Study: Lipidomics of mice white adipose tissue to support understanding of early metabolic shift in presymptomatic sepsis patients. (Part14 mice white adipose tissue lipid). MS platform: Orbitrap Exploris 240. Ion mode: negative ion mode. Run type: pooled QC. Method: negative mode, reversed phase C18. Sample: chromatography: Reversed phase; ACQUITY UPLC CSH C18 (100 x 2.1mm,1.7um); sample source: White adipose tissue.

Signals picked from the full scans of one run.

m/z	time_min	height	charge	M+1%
782.041	5.87	1.4e6	1	46
798.102	5.87	1.3e6	1	68
770.013	5.87	1.1e6	1	52
768.015	5.87	7.6e5	1	55
902.112	5.87	7.2e5	-	-
1352.249	5.87	5.3e5	1	78
235.926	5.87	4.0e5	-	-
741.155	5.87	3.4e5	-	-
883.059	5.88	6.3e5	-	-
894.085	5.89	1.0e6	1	49
893.088	5.89	8.3e5	-	-
937.997	5.92	3.3e5	-	-
903.114	5.93	5.7e5	-	-
249.978	5.94	3.7e5	-	-
671.099	5.96	2.2e6	1	57
800.544	5.96	1.3e6	1	49
811.128	5.96	8.0e5	1	66
905.112	5.96	5.7e5	1	63
654.086	5.96	5.4e5	1	63
1470.273	5.96	3.6e5	1	85
873.099	5.96	3.5e5	-	-
904.981	5.96	3.3e5	-	-
815.140	5.97	7.9e5	1	68
876.039	5.97	7.8e5	-	-
831.112	5.97	6.9e5	-	-
891.009	5.97	6.6e5	1	65
802.124	5.97	5.5e5	-	-
790.241	5.97	4.3e5	-	-
834.107	5.97	3.5e5	1	57
833.034	5.98	7.3e5	1	59
866.007	5.98	7.1e5	1	79
653.087	5.98	5.9e5	-	-
826.062	5.98	5.2e5	1	53
928.015	5.98	4.0e5	1	73
905.977	5.99	6.4e5	1	72
903.980	5.99	4.8e5	-	-
914.009	5.99	3.5e5	1	73
833.110	6.00	7.1e5	-	-
832.112	6.00	5.6e5	-	-
877.040	6.00	5.2e5	-	-
1079.983	6.01	5.0e5	-	-
1088.015	6.01	4.8e5	-	-
1090.014	6.02	6.3e5	1	63
1069.099	6.02	3.8e5	1	102
846.011	6.04	1.0e6	1	56
844.014	6.04	8.2e5	1	53
668.465	6.04	3.6e5	-	-
845.146	6.05	3.6e6	1	72
854.042	6.05	3.2e6	1	61
864.069	6.05	3.2e6	1	74
874.100	6.05	1.6e6	1	63
817.147	6.05	8.2e5	1	69
880.121	6.05	5.1e5	-	-
888.151	6.05	3.4e5	-	-
746.168	6.06	2.2e6	1	73
977.133	6.07	2.1e6	-	-
773.204	6.07	1.7e6	-	-
850.561	6.07	1.4e6	1	62
824.545	6.07	8.4e5	1	52
786.507	6.07	4.7e5	-	-
822.115	6.07	4.0e5	-	-
639.127	6.08	1.5e6	1	53
775.203	6.08	1.1e6	-	-
567.087	6.08	8.8e5	1	51
979.132	6.08	8.8e5	-	-
667.141	6.08	8.4e5	-	-
669.120	6.08	6.8e5	-	-
713.145	6.09	2.0e6	1	66
597.119	6.09	8.4e5	-	-
227.495	6.10	6.2e5	-	-
961.072	6.11	1.7e6	-	-
774.529	6.11	1.1e6	1	58
461.116	6.11	8.4e5	-	-
911.196	6.11	7.9e5	-	-
998.158	6.11	6.4e5	-	-
980.133	6.11	5.9e5	-	-
956.124	6.12	2.4e6	-	-
203.074	6.12	1.8e6	-	-
932.134	6.12	1.3e6	-	-
931.134	6.12	1.3e6	-	-
994.046	6.12	1.1e6	-	-
219.557	6.12	8.6e5	-	-
879.327	6.13	2.7e6	-	-
945.205	6.13	1.6e6	1	76
1016.083	6.13	1.3e6	1	65
656.160	6.13	1.0e6	-	-
923.107	6.13	9.1e5	-	-
201.071	6.13	8.1e5	-	-
315.058	6.13	7.4e5	-	-
219.301	6.13	7.1e5	-	-
1019.085	6.13	6.3e5	-	-
227.022	6.13	5.1e5	-	-
958.122	6.13	4.9e5	-	-
299.044	6.14	2.6e6	-	-
902.217	6.14	2.3e6	-	-
219.308	6.14	1.0e6	-	-
914.188	6.14	7.6e5	-	-
922.105	6.14	6.6e5	-	-
875.143	6.14	6.2e5	-	-
243.053	6.15	1.5e6	-	-
763.559	6.15	1.1e6	-	-
764.564	6.15	9.5e5	-	-
996.043	6.15	8.9e5	-	-
219.807	6.15	8.0e5	-	-
227.492	6.15	5.6e5	-	-
655.158	6.16	1.7e6	-	-
907.209	6.16	1.4e6	-	-
317.072	6.16	1.4e6	-	-
957.123	6.16	1.1e6	-	-
912.195	6.16	8.4e5	-	-
1018.086	6.16	8.3e5	-	-
657.156	6.16	7.9e5	-	-
851.109	6.16	6.4e5	-	-
857.204	6.16	5.7e5	-	-
219.801	6.16	5.5e5	-	-
960.071	6.18	3.1e6	-	-
226.024	6.18	1.6e6	-	-
992.048	6.18	1.1e6	-	-
876.149	6.18	6.1e5	-	-
288.937	6.18	5.1e5	-	-
782.535	6.19	6.2e5	-	-
806.195	6.20	7.2e5	-	-
1007.147	6.20	5.9e5	-	-
803.197	6.21	1.9e6	1	65
863.162	6.21	1.7e6	1	77
963.064	6.21	5.2e5	-	-
976.133	6.22	2.5e6	-	-
978.130	6.22	1.9e6	1	43
667.141	6.22	6.6e5	-	-
969.103	6.23	2.4e6	-	-
762.529	6.23	4.8e5	-	-
966.104	6.24	3.2e6	1	91
773.203	6.24	4.9e5	-	-
567.087	6.27	7.5e5	-	-
757.173	6.27	7.4e5	-	-
768.188	6.27	5.4e5	-	-
773.067	6.27	5.0e5	-	-
639.127	6.28	3.3e6	-	-
724.146	6.28	2.3e6	1	36
640.128	6.28	2.3e6	1	59
227.495	6.28	4.7e5	-	-
800.544	6.29	1.5e6	1	56
417.071	6.29	1.3e6	-	-
813.136	6.29	6.7e5	-	-
868.048	6.29	6.1e5	-	-
754.179	6.29	5.1e5	-	-
826.559	6.31	3.7e6	1	56
524.080	6.31	2.2e6	1	46
830.093	6.31	1.9e6	-	-
755.175	6.31	1.3e6	1	58
732.091	6.31	9.0e5	-	-
389.076	6.31	7.5e5	-	-
1420.261	6.31	6.9e5	1	140
751.159	6.31	6.6e5	-	-
766.095	6.31	4.6e5	-	-
747.124	6.31	4.5e5	-	-
806.103	6.32	1.1e6	-	-
871.532	6.32	8.2e5	-	-
803.102	6.33	3.2e6	-	-
812.033	6.33	2.5e6	1	46
745.118	6.33	6.9e5	-	-
1020.019	6.33	6.4e5	-	-
775.068	6.33	5.9e5	-	-
769.190	6.33	4.0e5	-	-
849.111	6.34	1.1e6	1	69
831.093	6.34	9.1e5	-	-
656.069	6.34	6.1e5	-	-
655.068	6.34	5.7e5	-	-
875.149	6.34	5.4e5	1	84
842.145	6.34	3.4e5	-	-
570.473	6.35	1.4e6	1	33
930.132	6.35	6.5e5	-	-
1019.022	6.35	4.4e5	-	-
1018.021	6.35	4.1e5	-	-
799.164	6.36	2.5e6	-	-
944.020	6.36	1.0e6	-	-
524.468	6.36	4.0e5	-	-
933.125	6.37	1.6e6	1	77
931.137	6.37	8.4e5	1	65
855.133	6.37	8.3e5	1	56
1028.049	6.37	8.2e5	-	-
942.022	6.37	8.2e5	-	-
854.135	6.37	7.3e5	-	-
946.018	6.37	6.3e5	-	-
1011.123	6.37	5.9e5	-	-
881.154	6.37	5.7e5	1	76
880.156	6.37	5.3e5	-	-
1021.019	6.37	3.9e5	1	76
956.145	6.37	3.8e5	-	-
732.107	6.37	3.5e5	-	-
713.146	6.38	1.2e6	1	60
878.129	6.38	1.1e6	1	80
967.174	6.38	9.7e5	1	96
1030.048	6.38	7.4e5	1	76
853.134	6.38	6.3e5	-	-
1010.129	6.38	5.4e5	-	-
877.129	6.39	1.2e6	-	-
712.492	6.39	6.8e5	1	44
868.188	6.39	6.7e5	-	-
618.450	6.39	5.8e5	1	45
1038.078	6.39	3.9e5	1	83
1007.147	6.40	7.0e5	1	86
1029.050	6.40	6.2e5	-	-
968.101	6.41	3.4e6	-	-
962.077	6.41	2.0e6	1	59
970.100	6.41	1.3e6	1	58
1102.067	6.41	5.3e5	1	92
892.085	6.41	4.6e5	1	86
902.113	6.41	3.7e5	1	58
873.159	6.41	3.6e5	-	-
1094.037	6.41	3.3e5	1	89
952.051	6.42	2.2e6	1	78
206.973	6.42	1.1e6	-	-
945.019	6.42	7.5e5	-	-
943.023	6.42	7.2e5	-	-
788.073	6.42	5.7e5	1	69
769.149	6.42	5.3e5	1	64
778.044	6.42	4.4e5	1	58
744.496	6.45	6.6e5	-	-
953.122	6.46	6.6e5	-	-
999.128	6.47	3.8e5	-	-
756.173	6.48	1.7e6	-	-
775.065	6.48	1.5e6	-	-
826.100	6.49	9.2e5	-	-
841.072	6.49	8.7e5	-	-
870.045	6.50	1.0e6	-	-
831.044	6.50	8.9e5	-	-
771.145	6.50	6.1e5	-	-
1421.262	6.51	2.5e6	1	88
757.172	6.51	1.7e6	1	29
752.159	6.51	1.7e6	-	-
1420.262	6.51	1.4e6	-	-
783.098	6.51	1.0e6	-	-
833.043	6.51	9.5e5	-	-
776.067	6.51	7.0e5	-	-
806.041	6.51	6.6e5	-	-
567.090	6.52	2.5e6	1	50
662.109	6.52	2.0e6	-	-
773.069	6.52	1.6e6	1	76
816.071	6.52	1.1e6	1	66
879.075	6.52	8.7e5	-	-
741.550	6.52	8.6e5	-	-
869.048	6.52	8.5e5	-	-
657.139	6.52	6.2e5	-	-
755.174	6.53	2.9e6	-	-
594.041	6.53	2.2e6	-	-
613.130	6.53	1.3e6	-	-
843.149	6.53	9.3e5	-	-
767.131	6.53	9.0e5	1	65
227.493	6.53	7.8e5	-	-
242.943	6.53	5.9e5	-	-
751.158	6.54	2.5e6	-	-
644.125	6.54	1.2e6	-	-
896.084	6.54	7.9e5	-	-
766.095	6.54	6.2e5	-	-
661.108	6.56	3.5e6	-	-
740.546	6.56	2.5e6	-	-
800.544	6.56	2.4e6	1	42
203.074	6.56	1.5e6	-	-
201.071	6.56	1.2e6	-	-
753.154	6.56	1.1e6	-	-
868.047	6.56	9.9e5	-	-
461.115	6.56	8.3e5	-	-
842.146	6.56	8.0e5	-	-
611.132	6.57	2.8e6	1	63
1423.261	6.57	1.9e6	1	77
663.108	6.57	1.6e6	1	63
744.496	6.57	7.2e5	-	-
749.168	6.58	2.0e6	1	48
827.102	6.58	6.3e5	-	-
644.465	6.59	8.3e5	-	-
844.145	6.59	6.8e5	-	-
807.104	6.60	1.2e6	-	-
878.076	6.60	1.0e6	-	-
875.145	6.60	9.0e5	1	86
1031.049	6.61	5.8e5	-	-
849.111	6.62	1.9e6	1	73
592.194	6.62	5.6e5	-	-
823.115	6.62	4.8e5	1	57
550.182	6.63	1.6e6	1	36
789.143	6.63	3.4e5	-	-
556.218	6.64	1.3e6	1	37
591.330	6.65	5.7e5	-	-
600.225	6.65	5.7e5	1	40
215.868	6.65	4.1e5	-	-
544.193	6.65	3.9e5	-	-
1067.115	6.65	3.3e5	1	106
953.122	6.66	2.9e6	1	83
221.025	6.66	4.8e5	-	-
224.028	6.66	4.3e5	-	-
1043.171	6.66	4.1e5	-	-
867.188	6.66	3.4e5	-	-
967.174	6.67	1.6e6	1	90
240.059	6.67	6.1e5	-	-
315.075	6.67	4.6e5	-	-
877.125	6.68	2.2e6	1	85
1095.219	6.68	9.5e5	1	82
371.066	6.68	6.6e5	1	31
241.056	6.68	4.7e5	-	-
235.926	6.68	4.6e5	-	-
976.131	6.70	1.3e6	-	-
978.129	6.70	8.9e5	1	56
1072.113	6.70	8.6e5	1	58
1081.149	6.70	6.9e5	1	86
387.097	6.70	5.1e5	-	-
249.978	6.70	5.0e5	-	-
1070.113	6.71	7.5e5	1	85
1080.144	6.71	5.9e5	-	-
1044.170	6.71	3.4e5	1	81
694.481	6.72	3.6e6	1	45
815.552	6.72	8.7e5	1	52
877.523	6.72	5.1e5	1	45
947.178	6.73	1.5e6	1	80
826.560	6.73	6.7e5	1	48
1051.190	6.73	3.4e5	1	96
855.132	6.76	5.3e5	1	60
853.136	6.76	4.5e5	1	74
933.127	6.77	2.3e6	1	66
909.549	6.77	9.2e5	1	54
944.020	6.77	6.5e5	1	65
880.153	6.77	3.4e5	1	78
962.079	6.78	3.0e6	1	76
952.051	6.78	2.5e6	1	78
966.104	6.78	1.7e6	1	83
977.133	6.78	1.1e6	-	-
1036.097	6.78	5.6e5	1	80
942.025	6.78	5.5e5	1	84
738.507	6.80	1.0e6	1	43
918.547	6.80	4.9e5	-	-
929.132	6.81	2.1e6	1	83
806.104	6.81	2.0e6	-	-
956.150	6.84	1.7e6	1	87
983.048	6.84	4.3e5	1	97
958.071	6.86	1.2e6	1	69
1020.019	6.87	2.4e6	1	66
1038.078	6.87	2.3e6	1	88
750.529	6.87	1.0e6	1	40
956.070	6.87	8.9e5	1	82
985.046	6.87	4.1e5	1	61
1011.127	6.88	2.2e6	1	54
1018.021	6.88	1.9e6	1	84
1145.089	6.90	3.4e5	1	105
876.575	6.92	9.3e5	1	52
720.497	6.96	7.3e5	1	48
1092.039	6.96	3.3e5	1	90
782.637	6.97	1.4e6	1	47
968.174	6.97	1.0e6	-	-
1026.067	6.97	7.2e5	1	96
1104.066	6.99	1.1e6	1	64
1102.067	6.99	8.6e5	1	95
1112.096	6.99	5.2e5	1	92
967.173	7.00	1.2e6	-	-
969.173	7.00	9.3e5	1	60
1083.149	7.00	6.0e5	1	87
1081.165	7.00	4.8e5	1	86
1094.037	7.00	4.2e5	1	79
877.124	7.01	1.5e6	1	79
788.545	7.01	3.4e5	1	48
219.845	7.02	6.3e5	-	-
834.529	7.05	2.3e6	1	59
221.842	7.05	4.1e5	-	-
892.085	7.06	3.8e5	1	90
884.054	7.06	3.3e5	1	59
670.481	7.10	6.5e5	1	47
952.141	7.11	4.1e5	-	-
921.169	7.11	3.3e5	-	-
951.142	7.12	3.4e5	-	-
888.059	7.13	1.4e6	1	61
886.060	7.14	1.0e6	1	74
860.199	7.14	5.7e5	-	-
999.128	7.14	5.1e5	-	-
957.104	7.14	4.1e5	-	-
743.193	7.14	4.1e5	1	59
844.532	7.15	9.3e5	1	50
920.163	7.15	4.3e5	-	-
572.490	7.15	4.0e5	1	29
766.515	7.15	3.5e5	1	48
954.050	7.15	3.3e5	1	69
863.162	7.16	3.5e6	1	81
906.502	7.16	5.7e5	-	-
966.115	7.16	4.3e5	-	-
958.094	7.16	4.1e5	-	-
952.051	7.16	3.5e5	-	-
727.107	7.17	2.3e6	1	68
815.232	7.17	1.2e6	1	79
859.198	7.17	8.7e5	-	-
931.143	7.17	6.7e5	1	68
732.497	7.17	6.6e5	1	43
861.196	7.17	6.3e5	1	54
1000.129	7.17	4.7e5	1	99
853.135	7.17	4.6e5	-	-
855.135	7.17	4.2e5	1	82
745.118	7.17	3.9e5	1	76
930.199	7.19	5.7e5	1	81
922.171	7.19	4.1e5	1	38
854.140	7.20	4.6e5	-	-
904.120	7.20	4.2e5	-	-
803.104	7.22	1.6e6	1	71
801.126	7.24	5.6e5	1	75
953.536	7.24	5.6e5	1	50
